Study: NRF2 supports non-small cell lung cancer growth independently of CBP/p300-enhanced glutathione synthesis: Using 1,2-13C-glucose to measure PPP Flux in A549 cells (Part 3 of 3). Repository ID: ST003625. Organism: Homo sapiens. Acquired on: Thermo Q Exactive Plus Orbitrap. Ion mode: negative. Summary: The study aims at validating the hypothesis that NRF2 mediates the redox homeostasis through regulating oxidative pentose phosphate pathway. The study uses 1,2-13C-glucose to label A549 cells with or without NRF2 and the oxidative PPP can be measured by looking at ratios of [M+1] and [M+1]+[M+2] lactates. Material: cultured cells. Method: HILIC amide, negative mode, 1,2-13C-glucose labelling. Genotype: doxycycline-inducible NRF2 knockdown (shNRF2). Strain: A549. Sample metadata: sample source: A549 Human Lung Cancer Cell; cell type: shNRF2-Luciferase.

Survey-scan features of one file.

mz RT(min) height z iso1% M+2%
100.932 3.31 7.6e5 - - -
287.144 3.31 7.5e5 - - -
131.009 3.31 7.4e5 - - -
300.968 3.31 6.0e5 - - -
287.912 3.31 5.7e5 - - -
177.022 3.31 5.6e5 - - -
174.953 3.31 5.4e5 - - -
112.014 3.31 5.4e5 - - -
154.880 3.31 5.3e5 - - -
117.009 3.31 4.9e5 - - -
134.896 3.31 4.4e5 - - -
118.968 3.31 4.3e5 - - -
257.151 3.31 4.0e5 - - -
173.957 3.31 3.9e5 - - -
272.795 3.31 3.9e5 - - -
212.839 3.31 3.8e5 - - -
255.035 3.31 3.5e5 - - -
162.842 3.31 3.5e5 - - -
252.979 3.31 3.5e5 - - -
278.055 3.31 3.4e5 - - -
244.119 3.31 3.3e5 - - -
183.004 3.31 3.1e5 - - -
164.839 3.31 3.1e5 - - -
264.065 3.31 3.0e5 - - -
201.041 3.31 3.0e5 - - -
217.108 3.31 2.8e5 - - -
60.016 3.31 4.2e6 - - -
123.901 3.31 3.6e6 - - -
61.017 3.31 1.5e6 - - -
303.013 3.31 1.2e6 - - -
224.067 3.31 1.1e6 - - -
161.059 3.31 1.0e6 - - -
275.036 3.31 9.0e5 - - -
260.150 3.31 8.6e5 - - -
371.105 3.31 8.0e5 - - -
220.971 3.31 6.9e5 - - -
127.896 3.31 6.1e5 - - -
305.010 3.31 5.2e5 - - -
346.872 3.31 5.2e5 - - -
297.032 3.31 4.9e5 - - -
